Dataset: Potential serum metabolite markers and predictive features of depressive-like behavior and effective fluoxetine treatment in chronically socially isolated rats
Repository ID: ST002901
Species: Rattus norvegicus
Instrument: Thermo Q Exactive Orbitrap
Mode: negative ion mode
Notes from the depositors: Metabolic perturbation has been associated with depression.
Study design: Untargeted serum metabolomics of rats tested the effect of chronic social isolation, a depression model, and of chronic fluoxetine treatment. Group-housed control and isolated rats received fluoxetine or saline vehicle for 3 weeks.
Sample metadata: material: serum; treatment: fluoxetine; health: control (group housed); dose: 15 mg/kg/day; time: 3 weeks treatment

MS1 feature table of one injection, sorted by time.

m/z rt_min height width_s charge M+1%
770.5671 7.09 1.2e4 20 - -
232.0007 7.09 1.1e4 37 - -
714.5086 7.15 4.4e5 13 1 44
263.0229 7.15 2.6e5 13 - -
873.5124 7.15 1.1e5 17 1 53
246.1096 7.15 8.5e4 13 - -
847.5349 7.15 7.5e4 13 1 46
807.5034 7.15 5.1e4 17 - -
728.5599 7.15 4.8e4 13 1 36
756.5919 7.15 3.8e4 13 - -
754.5033 7.15 3.0e4 10 - -
124.0085 7.15 2.9e4 20 - -
171.9479 7.15 2.6e4 37 - -
202.0728 7.15 2.0e4 30 - -
794.5693 7.15 1.8e4 27 - -
138.8613 7.15 1.6e4 40 - -
118.0523 7.15 1.4e4 27 - -
821.5171 7.15 1.1e4 17 - -
147.0674 7.15 9.4e3 37 - -
173.9634 7.15 8.8e3 40 - -
119.0362 7.20 4.6e5 17 - -
126.9371 7.20 3.0e5 20 - -
75.0089 7.20 1.8e5 17 - -
277.1556 7.20 1.8e5 13 - -
89.0335 7.20 6.0e4 27 - -
195.0516 7.20 5.1e4 30 - -
89.0150 7.20 4.9e4 17 - -
138.0320 7.20 4.5e4 36 - -
758.6074 7.20 1.8e4 20 - -
204.0518 7.20 1.0e4 16 - -
191.0106 7.20 1.0e4 37 - -
264.0546 7.26 2.5e5 16 1 8
169.0185 7.26 9.0e4 13 - -
322.0960 7.26 5.9e4 30 - -
877.5448 7.26 4.2e4 13 - -
849.5135 7.26 4.0e4 13 - -
146.9396 7.26 3.2e4 23 - -
809.5174 7.26 3.2e4 20 - -
283.0782 7.26 2.7e4 30 - -
82.0303 7.26 1.3e4 53 - -
133.0155 7.31 5.5e5 76 - -
258.0079 7.31 3.6e5 10 - -
338.0882 7.31 3.5e5 16 1 19
220.9842 7.31 3.4e5 13 2 16
94.9816 7.31 2.9e5 13 - -
377.0699 7.31 2.6e5 13 - -
248.0801 7.31 2.3e5 16 2 22
249.0075 7.31 1.9e5 13 - -
252.0549 7.31 1.8e5 13 - -
497.1673 7.31 1.3e5 16 1 28
316.1102 7.31 1.0e5 16 - -
373.0921 7.31 8.1e4 13 - -
190.0552 7.31 7.5e4 13 - -
168.9821 7.31 6.1e4 30 - -
239.0235 7.31 5.8e4 10 - -
262.0931 7.31 5.3e4 13 - -
324.1121 7.31 4.8e4 23 - -
311.0773 7.31 4.5e4 13 - -
549.1611 7.31 4.3e4 10 - -
157.0263 7.31 3.8e4 20 - -
362.0885 7.31 3.4e4 13 - -
221.9820 7.31 3.1e4 13 - -
364.1071 7.31 2.9e4 33 - -
255.0878 7.31 2.9e4 16 - -
175.0732 7.31 2.4e4 33 - -
346.0731 7.31 2.3e4 13 - -
305.0812 7.31 2.1e4 16 - -
143.0724 7.31 1.7e4 53 - -
379.1062 7.31 1.6e4 13 - -
193.0359 7.31 1.1e4 23 - -
243.1714 7.37 2.5e5 13 - -
228.0103 7.37 1.5e5 13 - -
300.0182 7.37 1.4e5 10 - -
215.0334 7.37 1.2e5 23 - -
242.0520 7.37 9.5e4 30 - -
354.1193 7.37 8.5e4 10 - -
241.0725 7.37 3.7e4 13 - -
768.5546 7.37 3.5e4 10 - -
217.0301 7.37 3.5e4 30 - -
269.0878 7.37 3.4e4 33 - -
248.9219 7.37 1.7e4 23 - -
229.9526 7.37 1.4e4 16 - -
285.0824 7.37 1.2e4 16 - -
110.9771 7.37 1.1e4 23 - -
132.8691 7.42 3.6e5 13 - -
86.0002 7.42 3.0e5 20 - -
134.8663 7.42 2.1e5 66 - -
222.0810 7.42 1.9e5 16 - -
164.0397 7.42 1.7e5 13 - -
477.1216 7.42 9.3e4 13 - -
136.8643 7.42 8.4e4 70 - -
141.8691 7.42 1.8e4 13 - -
232.9320 7.42 1.7e4 23 - -
138.9718 7.42 1.1e4 30 - -
119.0362 7.48 4.3e5 16 - -
129.0570 7.48 3.2e5 30 - -
197.8085 7.48 1.7e5 16 - -
195.8114 7.48 1.6e5 13 - -
187.0426 7.48 1.5e5 30 - -
155.8752 7.48 1.4e5 30 - -
160.8431 7.48 1.4e5 20 - -
162.8402 7.48 1.4e5 16 - -
66.0097 7.48 1.3e5 66 - -
199.9973 7.48 1.3e5 16 - -
199.8056 7.48 9.1e4 13 - -
615.2198 7.48 7.7e4 10 - -
157.8731 7.48 6.3e4 23 - -
188.0935 7.48 6.2e4 10 - -
127.0889 7.48 6.1e4 20 - -
418.0272 7.48 5.8e4 13 - -
93.0101 7.48 5.1e4 53 - -
160.8979 7.48 4.9e4 33 - -
162.8949 7.48 4.1e4 30 - -
167.0183 7.48 3.8e4 10 - -
186.0464 7.48 3.6e4 30 - -
187.8617 7.48 3.6e4 16 - -
189.8588 7.48 3.5e4 13 - -
79.9570 7.48 3.2e4 13 - -
187.9426 7.48 2.9e4 33 - -
143.0361 7.48 2.7e4 30 - -
221.0126 7.48 2.2e4 23 - -
121.0056 7.48 2.1e4 80 - -
159.8704 7.48 1.9e4 26 - -
189.9323 7.48 1.8e4 23 - -
217.0833 7.48 1.7e4 13 - -
201.8027 7.48 1.5e4 13 - -
180.0604 7.48 1.1e4 33 - -
153.0316 7.48 1.0e4 30 - -
92.0351 7.53 5.6e5 63 - -
429.0825 7.53 4.9e5 10 - -
206.9768 7.53 4.7e5 13 2 17
126.9371 7.53 3.5e5 49 - -
252.0429 7.53 2.9e5 13 - -
333.0073 7.53 2.7e5 13 - -
810.5293 7.53 2.6e5 13 1 49
178.8812 7.53 1.7e5 13 - -
162.0418 7.53 1.2e5 16 - -
73.9707 7.53 1.0e5 73 - -
419.1345 7.53 1.0e5 16 - -
288.6193 7.53 8.9e4 16 - -
287.6115 7.53 7.9e4 13 - -
180.8796 7.53 6.7e4 13 - -
330.0288 7.53 6.2e4 10 - -
430.0270 7.53 5.9e4 13 - -
413.0004 7.53 3.9e4 13 - -
157.0124 7.53 3.3e4 23 - -
301.1571 7.53 2.8e4 20 - -
118.0172 7.53 2.3e4 30 - -
321.0435 7.53 2.0e4 13 - -
132.0678 7.53 2.0e4 36 - -
201.0234 7.53 1.7e4 40 - -
132.0315 7.53 1.6e4 29 - -
110.0261 7.53 1.5e4 33 - -
259.0935 7.53 1.4e4 16 - -
110.0009 7.53 1.4e4 13 - -
250.7389 7.59 5.3e5 20 - -
457.2360 7.59 5.1e5 20 1 25
252.7367 7.59 3.6e5 20 - -
285.7076 7.59 3.3e5 10 - -
287.7052 7.59 2.7e5 10 - -
248.7410 7.59 2.5e5 20 - -
294.0653 7.59 1.8e5 13 - -
283.7099 7.59 1.5e5 16 - -
289.7024 7.59 1.1e5 10 - -
786.5297 7.59 6.3e4 13 - -
372.0928 7.59 3.8e4 13 - -
788.5450 7.59 3.7e4 10 - -
301.7700 7.59 3.4e4 20 - -
127.0413 7.59 2.1e4 63 - -
166.9989 7.59 2.0e4 13 - -
196.0291 7.64 4.2e5 13 - -
333.6528 7.64 4.2e5 13 - -
252.0548 7.64 3.0e5 13 - -
327.6595 7.64 2.7e5 13 - -
433.2359 7.64 2.4e5 26 1 26
286.9772 7.64 2.1e5 20 - -
306.6780 7.64 1.8e5 20 - -
392.0206 7.64 1.2e5 16 - -
221.9738 7.64 1.1e5 13 - -
186.9442 7.64 1.1e5 20 - -
258.9916 7.64 1.0e5 10 - -
390.0227 7.64 9.3e4 16 - -
173.0099 7.64 8.1e4 17 - -
228.9719 7.64 8.0e4 20 - -
89.0032 7.64 7.4e4 30 - -
267.8503 7.64 7.3e4 20 - -
265.8522 7.64 6.8e4 20 - -
345.0189 7.64 6.3e4 13 - -
254.7340 7.64 6.0e4 20 - -
89.0482 7.64 6.0e4 33 - -
347.0168 7.64 5.4e4 20 - -
253.0018 7.64 5.3e4 13 - -
206.0675 7.64 5.0e4 16 - -
126.0321 7.64 4.7e4 16 - -
369.6132 7.64 4.3e4 13 - -
251.0037 7.64 4.2e4 13 - -
159.0421 7.64 3.2e4 13 - -
319.7811 7.64 3.1e4 13 - -
435.2516 7.64 2.5e4 20 - -
317.9804 7.64 2.0e4 17 - -
